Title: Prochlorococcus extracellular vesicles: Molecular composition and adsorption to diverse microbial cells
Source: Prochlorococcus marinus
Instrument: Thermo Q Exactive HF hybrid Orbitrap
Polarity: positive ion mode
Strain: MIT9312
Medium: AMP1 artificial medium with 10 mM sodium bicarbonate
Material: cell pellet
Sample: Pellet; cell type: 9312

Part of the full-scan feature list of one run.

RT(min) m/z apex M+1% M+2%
4.76 153.054 1.3e5 - -
4.76 274.098 1.2e5 - -
4.76 228.196 1.1e5 - -
4.76 292.108 6.4e4 - -
4.76 380.875 5.8e4 - -
4.78 209.102 1.3e5 - -
4.78 452.395 1.0e5 - -
4.78 170.117 7.8e4 - -
4.78 150.077 6.6e4 - -
4.78 399.308 5.7e4 - -
4.81 294.155 3.1e5 - -
4.81 371.193 6.0e4 - -
4.83 449.147 4.5e5 - -
4.83 193.134 1.4e5 - -
4.83 182.190 1.3e5 - -
4.83 239.212 1.2e5 - -
4.83 290.884 7.5e4 - -
4.83 153.063 7.4e4 - -
4.83 231.084 7.0e4 - -
4.83 238.191 5.7e4 - -
4.83 211.119 5.4e4 - -
4.84 107.967 1.9e5 - -
4.88 85.051 5.5e4 - -
4.89 215.175 8.3e4 - -
4.89 179.054 5.6e4 - -
4.89 245.150 5.3e4 - -
4.91 531.201 3.4e5 18 -
4.91 463.163 2.0e5 - -
4.91 221.128 1.5e5 - -
4.91 438.379 1.3e5 - -
4.91 394.353 1.3e5 - -
4.91 157.049 1.0e5 - -
4.91 126.111 6.7e4 - -
4.91 217.119 6.0e4 - -
4.91 443.335 5.7e4 - -
4.91 339.345 5.6e4 - -
4.91 210.112 5.6e4 - -
4.91 419.125 5.4e4 - -
4.92 127.039 1.3e5 - -
4.92 218.103 7.9e4 - -
